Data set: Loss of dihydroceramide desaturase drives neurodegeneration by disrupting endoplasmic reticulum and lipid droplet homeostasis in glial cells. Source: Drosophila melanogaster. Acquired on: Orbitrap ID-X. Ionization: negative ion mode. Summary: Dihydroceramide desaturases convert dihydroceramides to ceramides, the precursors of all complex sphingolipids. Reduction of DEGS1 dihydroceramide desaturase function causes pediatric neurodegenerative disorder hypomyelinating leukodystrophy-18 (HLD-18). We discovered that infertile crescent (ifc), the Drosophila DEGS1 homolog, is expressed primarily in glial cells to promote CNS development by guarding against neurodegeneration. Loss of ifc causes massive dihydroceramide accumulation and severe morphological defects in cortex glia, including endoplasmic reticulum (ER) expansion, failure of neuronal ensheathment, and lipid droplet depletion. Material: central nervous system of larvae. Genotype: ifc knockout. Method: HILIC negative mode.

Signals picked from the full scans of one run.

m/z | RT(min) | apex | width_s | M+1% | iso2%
111.020 | 12.23 | 4.2e3 | 13 | - | -
538.784 | 12.23 | 3.1e3 | 9 | - | -
424.830 | 12.23 | 2.6e3 | 7 | - | -
472.808 | 12.23 | 2.3e3 | 13 | - | -
340.859 | 12.23 | 2.2e3 | 23 | - | -
380.851 | 12.23 | 2.0e3 | 15 | - | -
552.790 | 12.23 | 1.8e3 | 13 | - | -
140.965 | 12.23 | 1.8e3 | 19 | - | -
72.970 | 12.26 | 1.4e4 | 15 | - | -
220.887 | 12.26 | 8.5e3 | 13 | - | -
125.900 | 12.26 | 5.6e3 | 32 | - | -
72.969 | 12.26 | 3.2e3 | 16 | - | -
198.905 | 12.26 | 3.0e3 | 13 | - | -
105.046 | 12.26 | 2.6e3 | 26 | - | -
154.942 | 12.26 | 2.4e3 | 17 | - | -
122.025 | 12.26 | 1.9e3 | 29 | - | -
112.004 | 12.29 | 2.5e3 | 9 | - | -
103.015 | 12.29 | 2.5e3 | 8 | - | -
94.030 | 12.29 | 1.9e3 | 8 | - | -
129.038 | 12.29 | 1.8e3 | 19 | - | -
166.054 | 12.32 | 8.8e3 | 10 | - | -
106.041 | 12.32 | 4.5e3 | 35 | - | -
94.993 | 12.32 | 4.4e3 | 6 | - | -
88.004 | 12.32 | 3.1e3 | 17 | - | -
446.824 | 12.32 | 2.3e3 | 22 | - | -
108.045 | 12.32 | 2.2e3 | 56 | - | -
212.913 | 12.35 | 1.3e4 | 17 | - | -
109.041 | 12.35 | 5.1e3 | 38 | - | -
93.019 | 12.35 | 4.6e3 | 35 | - | -
350.870 | 12.35 | 4.5e3 | 8 | - | -
130.041 | 12.35 | 3.7e3 | 10 | - | -
157.123 | 12.35 | 3.5e3 | 11 | - | -
100.040 | 12.35 | 3.4e3 | 15 | - | -
162.031 | 12.35 | 3.3e3 | 15 | - | -
123.056 | 12.35 | 3.1e3 | 40 | - | -
120.057 | 12.35 | 3.1e3 | 12 | - | -
110.025 | 12.35 | 2.8e3 | 15 | - | -
127.015 | 12.35 | 2.2e3 | 12 | - | -
122.036 | 12.35 | 2.2e3 | 13 | - | -
127.897 | 12.35 | 2.1e3 | 50 | - | -
143.108 | 12.35 | 2.0e3 | 60 | - | -
164.046 | 12.35 | 1.8e3 | 61 | - | -
134.047 | 12.39 | 1.1e4 | 124 | - | -
108.020 | 12.39 | 3.2e3 | 13 | - | -
122.025 | 12.39 | 2.6e3 | 13 | - | -
86.025 | 12.39 | 2.5e3 | 17 | - | -
129.019 | 12.39 | 2.0e3 | 10 | - | -
142.051 | 12.42 | 4.9e3 | 19 | - | -
274.887 | 12.42 | 4.7e3 | 24 | - | -
172.063 | 12.42 | 4.0e3 | 74 | - | -
171.103 | 12.42 | 3.5e3 | 28 | - | -
74.993 | 12.42 | 3.5e3 | 12 | - | -
96.009 | 12.42 | 3.5e3 | 15 | - | -
164.072 | 12.42 | 3.3e3 | 25 | - | -
111.056 | 12.42 | 3.3e3 | 32 | - | -
76.970 | 12.42 | 3.2e3 | 13 | - | -
142.041 | 12.42 | 2.9e3 | 17 | - | -
157.949 | 12.42 | 1.8e3 | 15 | - | -
255.229 | 12.45 | 7.9e3 | 23 | 12 | -
118.051 | 12.45 | 5.4e3 | 35 | - | -
94.030 | 12.45 | 3.2e3 | 21 | - | -
129.056 | 12.45 | 3.1e3 | 19 | - | -
107.050 | 12.45 | 2.6e3 | 39 | - | -
175.960 | 12.45 | 2.5e3 | 23 | - | -
144.057 | 12.45 | 2.4e3 | 21 | - | -
196.867 | 12.45 | 2.4e3 | 40 | - | -
380.851 | 12.45 | 2.1e3 | 15 | - | -
113.024 | 12.45 | 2.1e3 | 27 | - | -
67.030 | 12.45 | 2.1e3 | 52 | - | -
104.035 | 12.45 | 1.9e3 | 17 | - | -
157.087 | 12.45 | 1.8e3 | 15 | - | -
98.025 | 12.48 | 2.1e4 | 37 | - | -
116.025 | 12.48 | 4.4e3 | 14 | - | -
136.040 | 12.48 | 3.2e3 | 13 | - | -
98.967 | 12.48 | 2.9e3 | 48 | - | -
115.051 | 12.48 | 2.6e3 | 48 | - | -
115.040 | 12.48 | 2.6e3 | 15 | - | -
432.842 | 12.48 | 2.0e3 | 15 | - | -
326.845 | 12.48 | 1.8e3 | 15 | - | -
133.041 | 12.51 | 4.0e3 | 48 | - | -
102.056 | 12.51 | 4.0e3 | 15 | - | -
125.036 | 12.51 | 3.9e3 | 29 | - | -
112.004 | 12.51 | 3.5e3 | 17 | - | -
171.103 | 12.51 | 2.9e3 | 25 | - | -
85.029 | 12.51 | 2.6e3 | 25 | - | -
81.046 | 12.51 | 2.0e3 | 13 | - | -
158.950 | 12.51 | 1.8e3 | 25 | - | -
103.015 | 12.55 | 2.8e3 | 15 | - | -
438.849 | 12.55 | 2.7e3 | 42 | - | -
96.960 | 12.55 | 2.5e3 | 19 | - | -
148.061 | 12.55 | 1.8e3 | 50 | - | -
94.001 | 12.55 | 1.8e3 | 15 | - | -
134.036 | 12.55 | 1.8e3 | 53 | - | -
78.959 | 12.58 | 5.1e3 | 15 | - | -
107.025 | 12.58 | 4.7e3 | 29 | - | -
128.033 | 12.58 | 4.7e3 | 10 | - | -
118.041 | 12.58 | 3.9e3 | 21 | - | -
100.040 | 12.58 | 3.5e3 | 13 | - | -
115.040 | 12.58 | 3.0e3 | 10 | - | -
93.035 | 12.58 | 2.5e3 | 17 | - | -
155.046 | 12.58 | 2.5e3 | 15 | - | -
194.869 | 12.58 | 2.5e3 | 81 | - | -
160.015 | 12.58 | 2.1e3 | 92 | - | -
157.052 | 12.61 | 1.1e4 | 27 | - | -
94.993 | 12.61 | 6.5e3 | 17 | - | -
159.031 | 12.61 | 4.4e3 | 10 | - | -
194.906 | 12.61 | 4.2e3 | 10 | - | -
157.123 | 12.61 | 4.1e3 | 8 | - | -
96.009 | 12.61 | 4.0e3 | 8 | - | -
129.056 | 12.61 | 3.1e3 | 19 | - | -
116.934 | 12.61 | 2.9e3 | 17 | - | -
171.031 | 12.61 | 2.1e3 | 31 | - | -
416.867 | 12.64 | 5.4e3 | 64 | - | -
122.025 | 12.64 | 2.6e3 | 33 | - | -
122.036 | 12.64 | 2.4e3 | 15 | - | -
154.026 | 12.64 | 2.3e3 | 21 | - | -
135.056 | 12.64 | 2.0e3 | 31 | - | -
108.045 | 12.64 | 1.8e3 | 10 | - | -
98.025 | 12.68 | 2.2e4 | 10 | - | -
138.031 | 12.68 | 5.5e3 | 27 | - | -
111.020 | 12.68 | 5.4e3 | 40 | - | -
112.984 | 12.68 | 5.1e3 | 56 | - | -
116.025 | 12.68 | 4.4e3 | 33 | - | -
171.068 | 12.68 | 3.8e3 | 42 | - | -
112.040 | 12.68 | 3.2e3 | 15 | - | -
283.259 | 12.68 | 2.8e3 | 27 | - | -
73.029 | 12.68 | 1.9e3 | 35 | - | -
460.831 | 12.68 | 1.9e3 | 27 | - | -
255.229 | 12.71 | 7.6e3 | 10 | - | -
142.051 | 12.71 | 5.0e3 | 12 | - | -
96.977 | 12.71 | 3.4e3 | 75 | - | -
129.019 | 12.71 | 2.9e3 | 19 | - | -
103.015 | 12.71 | 2.7e3 | 17 | - | -
150.989 | 12.71 | 2.1e3 | 47 | - | -
93.035 | 12.71 | 2.0e3 | 8 | - | -
113.036 | 12.74 | 1.9e4 | 99 | - | -
95.980 | 12.74 | 5.2e3 | 65 | - | -
108.020 | 12.74 | 3.0e3 | 15 | - | -
144.057 | 12.74 | 3.0e3 | 15 | - | -
194.906 | 12.74 | 2.3e3 | 17 | - | -
125.024 | 12.74 | 2.1e3 | 10 | - | -
68.014 | 12.77 | 1.5e4 | 81 | - | -
93.019 | 12.77 | 5.2e3 | 15 | - | -
107.934 | 12.77 | 4.9e3 | 69 | - | -
74.994 | 12.77 | 4.7e3 | 23 | - | -
124.040 | 12.77 | 4.1e3 | 27 | - | -
137.036 | 12.77 | 3.9e3 | 39 | - | -
111.056 | 12.77 | 3.4e3 | 13 | - | -
98.967 | 12.77 | 3.3e3 | 31 | - | -
154.942 | 12.77 | 3.1e3 | 37 | - | -
105.046 | 12.77 | 3.0e3 | 37 | - | -
141.030 | 12.77 | 3.0e3 | 29 | - | -
110.025 | 12.77 | 2.6e3 | 10 | - | -
154.026 | 12.77 | 2.5e3 | 12 | - | -
147.030 | 12.77 | 2.4e3 | 29 | - | -
127.015 | 12.77 | 2.3e3 | 17 | - | -
151.051 | 12.77 | 2.1e3 | 73 | - | -
187.097 | 12.77 | 2.0e3 | 37 | - | -
146.036 | 12.77 | 2.0e3 | 10 | - | -
134.061 | 12.77 | 1.8e3 | 85 | - | -
141.021 | 12.80 | 1.2e4 | 100 | - | -
157.052 | 12.80 | 1.1e4 | 85 | - | -
132.020 | 12.80 | 6.0e3 | 73 | - | -
106.041 | 12.80 | 4.2e3 | 52 | - | -
112.004 | 12.80 | 3.8e3 | 60 | - | -
176.961 | 12.80 | 3.7e3 | 37 | - | -
129.019 | 12.80 | 3.1e3 | 19 | - | -
144.020 | 12.80 | 3.1e3 | 19 | - | -
94.030 | 12.80 | 3.1e3 | 10 | - | -
116.934 | 12.80 | 2.9e3 | 29 | - | -
107.050 | 12.80 | 2.4e3 | 10 | - | -
153.030 | 12.80 | 2.2e3 | 46 | - | -
108.045 | 12.80 | 1.8e3 | 8 | - | -
117.046 | 12.84 | 2.0e3 | 27 | - | -
81.046 | 12.84 | 1.9e3 | 17 | - | -
160.025 | 12.84 | 1.9e3 | 21 | - | -
143.108 | 12.84 | 1.8e3 | 17 | - | -
93.000 | 12.87 | 7.7e3 | 10 | - | -
130.051 | 12.87 | 4.3e3 | 39 | - | -
96.009 | 12.87 | 3.6e3 | 12 | - | -
120.057 | 12.87 | 2.8e3 | 8 | - | -
142.041 | 12.87 | 2.6e3 | 33 | - | -
327.840 | 12.87 | 2.3e3 | 42 | - | -
122.036 | 12.87 | 2.2e3 | 19 | - | -
138.935 | 12.87 | 1.8e3 | 85 | - | -
130.041 | 12.90 | 5.1e3 | 46 | - | -
102.056 | 12.90 | 4.3e3 | 27 | - | -
132.057 | 12.90 | 2.6e3 | 25 | - | -
88.988 | 12.90 | 2.5e3 | 35 | - | -
115.051 | 12.90 | 2.4e3 | 12 | - | -
96.045 | 12.90 | 2.0e3 | 15 | - | -
155.036 | 12.90 | 1.8e3 | 75 | - | -
82.030 | 12.93 | 1.4e4 | 52 | - | -
157.123 | 12.93 | 5.2e3 | 21 | - | -
148.052 | 12.93 | 3.4e3 | 74 | - | -
108.020 | 12.93 | 2.9e3 | 10 | - | -
150.989 | 12.93 | 2.4e3 | 46 | - | -
125.036 | 12.96 | 3.5e3 | 40 | - | -
139.051 | 12.96 | 2.6e3 | 23 | - | -
94.030 | 12.96 | 2.5e3 | 13 | - | -
191.020 | 12.96 | 2.3e3 | 37 | - | -
160.025 | 12.96 | 1.9e3 | 15 | - | -
118.009 | 12.96 | 1.8e3 | 85 | - | -
88.040 | 13.00 | 9.6e3 | 58 | 13 | -
110.025 | 13.00 | 3.1e3 | 23 | - | -
155.046 | 13.00 | 2.7e3 | 27 | - | -
154.026 | 13.00 | 2.7e3 | 10 | - | -
592.833 | 13.00 | 2.6e3 | 15 | - | -
117.046 | 13.00 | 2.0e3 | 17 | - | -
114.936 | 13.03 | 6.8e3 | 33 | - | -
112.052 | 13.03 | 6.3e3 | 167 | - | -
118.051 | 13.03 | 5.7e3 | 147 | - | -
125.900 | 13.03 | 5.1e3 | 87 | - | -
159.031 | 13.03 | 4.3e3 | 35 | - | -
87.045 | 13.03 | 2.8e3 | 35 | - | -
144.057 | 13.03 | 2.8e3 | 10 | - | -
212.835 | 13.03 | 2.7e3 | 71 | - | -
158.950 | 13.03 | 2.5e3 | 37 | - | -
196.867 | 13.03 | 2.4e3 | 50 | - | -
107.050 | 13.03 | 2.1e3 | 10 | - | -
200.953 | 13.03 | 2.0e3 | 62 | - | -
614.814 | 13.03 | 2.0e3 | 50 | - | -
156.057 | 13.03 | 1.9e3 | 67 | - | -
107.025 | 13.06 | 5.2e3 | 21 | - | -
85.029 | 13.06 | 2.9e3 | 21 | - | -
115.040 | 13.06 | 2.8e3 | 23 | - | -
122.025 | 13.06 | 2.6e3 | 29 | - | -
143.108 | 13.06 | 2.0e3 | 33 | - | -
157.087 | 13.06 | 2.0e3 | 25 | - | -
146.025 | 13.06 | 2.0e3 | 35 | - | -
94.993 | 13.09 | 8.9e3 | 29 | - | -
74.994 | 13.09 | 5.1e3 | 19 | - | -
76.970 | 13.09 | 3.6e3 | 27 | - | -
86.025 | 13.09 | 3.5e3 | 40 | - | -
127.051 | 13.09 | 3.1e3 | 19 | - | -
141.030 | 13.09 | 3.0e3 | 23 | - | -
116.959 | 13.09 | 2.7e3 | 66 | - | -
214.833 | 13.09 | 2.4e3 | 58 | - | -
88.988 | 13.09 | 2.4e3 | 19 | - | -
154.026 | 13.09 | 2.4e3 | 39 | - | -
103.015 | 13.09 | 2.3e3 | 17 | - | -
94.001 | 13.09 | 1.8e3 | 54 | - | -
94.030 | 13.12 | 2.4e3 | 8 | - | -
108.045 | 13.12 | 2.1e3 | 31 | - | -
127.897 | 13.12 | 1.9e3 | 17 | - | -
112.984 | 13.16 | 5.2e3 | 42 | - | -
164.072 | 13.16 | 3.6e3 | 37 | - | -
107.050 | 13.16 | 2.6e3 | 14 | - | -
127.015 | 13.16 | 2.3e3 | 21 | - | -
194.906 | 13.19 | 1.2e4 | 8 | - | -
99.019 | 13.19 | 9.3e3 | 15 | - | -
255.229 | 13.19 | 8.0e3 | 10 | 11 | -
97.040 | 13.19 | 7.1e3 | 44 | - | -
102.020 | 13.19 | 4.5e3 | 77 | - | -
162.031 | 13.19 | 3.0e3 | 21 | - | -
112.040 | 13.19 | 3.0e3 | 27 | - | -
132.057 | 13.19 | 2.9e3 | 29 | - | -
175.960 | 13.19 | 2.8e3 | 15 | - | -
144.056 | 13.19 | 2.6e3 | 10 | - | -
150.056 | 13.19 | 2.1e3 | 71 | - | -
153.030 | 13.19 | 2.0e3 | 17 | - | -
154.947 | 13.19 | 1.9e3 | 13 | - | -
108.020 | 13.22 | 3.3e3 | 33 | - | -
115.051 | 13.22 | 2.3e3 | 23 | - | -
74.025 | 13.25 | 2.3e4 | 27 | - | -
130.087 | 13.25 | 2.0e4 | 42 | - | -
94.993 | 13.25 | 9.6e3 | 14 | - | -
114.936 | 13.25 | 6.0e3 | 27 | - | -
124.040 | 13.25 | 4.5e3 | 33 | - | -
96.960 | 13.25 | 4.4e3 | 48 | - | -
118.041 | 13.25 | 4.0e3 | 33 | - | -
130.041 | 13.25 | 3.8e3 | 60 | - | -
123.056 | 13.25 | 3.0e3 | 19 | - | -
113.024 | 13.25 | 2.0e3 | 17 | - | -
155.046 | 13.28 | 2.8e3 | 15 | - | -
194.869 | 13.28 | 2.8e3 | 47 | - | -
526.886 | 13.28 | 2.4e3 | 42 | - | -
191.020 | 13.28 | 2.4e3 | 14 | - | -
157.087 | 13.28 | 2.3e3 | 43 | - | -
81.046 | 13.28 | 1.9e3 | 8 | - | -
165.030 | 13.28 | 1.8e3 | 62 | - | -
73.029 | 13.28 | 1.8e3 | 27 | - | -
136.077 | 13.28 | 1.8e3 | 72 | - | -
166.957 | 13.32 | 4.3e3 | 17 | - | -
171.067 | 13.32 | 3.5e3 | 64 | - | -
127.051 | 13.32 | 3.4e3 | 17 | - | -
164.072 | 13.32 | 3.2e3 | 13 | - | -
129.056 | 13.32 | 3.2e3 | 17 | - | -
144.020 | 13.32 | 2.8e3 | 15 | - | -
592.831 | 13.32 | 2.6e3 | 97 | - | -
147.030 | 13.32 | 2.0e3 | 21 | - | -
117.046 | 13.32 | 2.0e3 | 14 | - | -
144.066 | 13.32 | 1.9e3 | 71 | - | -
74.994 | 13.35 | 4.4e3 | 15 | - | -
144.057 | 13.35 | 3.3e3 | 15 | - | -
87.045 | 13.35 | 3.0e3 | 13 | - | -
105.046 | 13.35 | 2.7e3 | 35 | - | -
162.031 | 13.35 | 2.7e3 | 52 | - | -
107.050 | 13.35 | 2.5e3 | 15 | - | -
276.911 | 13.35 | 2.1e3 | 116 | - | -
156.057 | 13.35 | 1.9e3 | 35 | - | -
101.036 | 13.35 | 1.8e3 | 25 | - | -
94.993 | 13.41 | 1.0e4 | 10 | - | -
99.019 | 13.41 | 8.5e3 | 21 | - | -
107.025 | 13.41 | 3.9e3 | 39 | - | -
133.041 | 13.41 | 3.6e3 | 25 | - | -
136.040 | 13.41 | 3.5e3 | 31 | - | -
98.967 | 13.41 | 2.9e3 | 29 | - | -
103.015 | 13.41 | 2.9e3 | 23 | - | -
116.934 | 13.41 | 2.6e3 | 37 | - | -
81.046 | 13.41 | 2.2e3 | 27 | - | -
158.082 | 13.41 | 1.8e3 | 66 | - | -
74.025 | 13.45 | 2.4e4 | 10 | - | -
128.034 | 13.45 | 5.1e3 | 17 | - | -
138.031 | 13.45 | 4.4e3 | 21 | - | -
118.041 | 13.45 | 3.1e3 | 8 | - | -
129.056 | 13.45 | 3.1e3 | 12 | - | -
176.961 | 13.45 | 3.1e3 | 12 | - | -
123.056 | 13.45 | 2.7e3 | 8 | - | -
167.036 | 13.45 | 2.4e3 | 23 | - | -
148.061 | 13.45 | 1.9e3 | 8 | - | -
74.994 | 13.48 | 4.1e3 | 8 | - | -
135.945 | 13.48 | 3.1e3 | 21 | - | -
71.014 | 13.48 | 1.8e3 | 19 | - | -
111.056 | 13.51 | 3.0e3 | 25 | - | -
117.019 | 13.54 | 4.5e3 | 93 | - | -
191.020 | 13.54 | 2.5e3 | 19 | - | -
115.051 | 13.54 | 2.5e3 | 14 | - | -
194.906 | 13.57 | 7.1e3 | 25 | - | -
117.929 | 13.57 | 3.4e3 | 8 | - | -
120.057 | 13.57 | 3.4e3 | 27 | - | -
144.057 | 13.57 | 3.2e3 | 20 | - | -
115.040 | 13.57 | 3.1e3 | 31 | - | -
122.036 | 13.57 | 2.6e3 | 20 | - | -
139.051 | 13.57 | 2.3e3 | 35 | - | -
130.051 | 13.61 | 4.1e3 | 23 | - | -
116.025 | 13.61 | 4.1e3 | 22 | - | -
137.035 | 13.61 | 3.9e3 | 12 | - | -
94.013 | 13.61 | 3.8e3 | 41 | - | -
172.063 | 13.61 | 3.1e3 | 56 | - | -
144.020 | 13.61 | 2.6e3 | 72 | - | -
107.050 | 13.61 | 2.1e3 | 23 | - | -
127.897 | 13.61 | 1.9e3 | 37 | - | -
98.025 | 13.64 | 2.3e4 | 15 | - | -
68.014 | 13.64 | 1.6e4 | 64 | - | -
107.934 | 13.64 | 4.0e3 | 21 | - | -
570.849 | 13.64 | 3.7e3 | 110 | - | -
127.051 | 13.64 | 3.5e3 | 27 | - | -
123.056 | 13.64 | 2.9e3 | 10 | - | -
93.008 | 13.64 | 2.9e3 | 10 | - | -
103.015 | 13.64 | 2.9e3 | 25 | - | -
162.982 | 13.64 | 2.6e3 | 41 | - | -
122.025 | 13.64 | 2.3e3 | 47 | - | -
187.097 | 13.64 | 2.2e3 | 72 | - | -
73.029 | 13.64 | 2.0e3 | 10 | - | -
170.036 | 13.64 | 1.9e3 | 106 | - | -
72.993 | 13.64 | 1.8e3 | 41 | - | -
78.959 | 13.67 | 5.1e3 | 22 | - | -
100.040 | 13.67 | 4.1e3 | 39 | - | -
118.041 | 13.67 | 3.5e3 | 22 | - | -
108.020 | 13.67 | 2.7e3 | 20 | - | -
142.041 | 13.67 | 2.7e3 | 31 | - | -
127.015 | 13.67 | 2.4e3 | 35 | - | -
132.057 | 13.67 | 2.3e3 | 14 | - | -
150.056 | 13.67 | 1.9e3 | 15 | - | -
94.993 | 13.70 | 1.4e4 | 14 | - | -
74.994 | 13.70 | 5.6e3 | 16 | - | -
96.960 | 13.70 | 4.5e3 | 18 | - | -
141.030 | 13.70 | 3.9e3 | 22 | - | -
136.040 | 13.70 | 3.3e3 | 29 | - | -
283.259 | 13.70 | 2.6e3 | 21 | - | -
151.051 | 13.70 | 2.2e3 | 22 | - | -
143.108 | 13.70 | 2.1e3 | 20 | - | -
74.025 | 13.74 | 2.1e4 | 22 | - | -
93.019 | 13.74 | 5.4e3 | 27 | - | -
132.020 | 13.74 | 5.0e3 | 20 | - | -
157.123 | 13.74 | 4.2e3 | 20 | - | -
171.103 | 13.74 | 3.5e3 | 58 | - | -
176.961 | 13.74 | 3.3e3 | 20 | - | -
87.045 | 13.74 | 3.0e3 | 12 | - | -
146.025 | 13.74 | 1.9e3 | 14 | - | -
125.036 | 13.77 | 3.8e3 | 23 | - | -
154.025 | 13.77 | 2.2e3 | 10 | - | -
157.949 | 13.77 | 2.1e3 | 22 | - | -
94.001 | 13.80 | 1.9e3 | 31 | - | -
74.994 | 13.84 | 5.1e3 | 8 | - | -
138.031 | 13.84 | 4.7e3 | 37 | - | -
144.056 | 13.84 | 2.3e3 | 8 | - | -
199.170 | 13.84 | 2.0e3 | 72 | - | -
135.056 | 13.84 | 1.8e3 | 83 | - | -
156.057 | 13.84 | 1.8e3 | 12 | - | -
147.030 | 13.84 | 1.8e3 | 20 | - | -
113.036 | 13.87 | 1.7e4 | 37 | - | -
93.000 | 13.87 | 8.6e3 | 27 | - | -
85.029 | 13.87 | 3.4e3 | 20 | - | -
133.041 | 13.87 | 3.4e3 | 51 | - | -
96.977 | 13.87 | 3.3e3 | 39 | - | -
166.957 | 13.87 | 2.9e3 | 27 | - | -
123.056 | 13.87 | 2.9e3 | 16 | - | -
142.041 | 13.87 | 2.7e3 | 12 | - | -
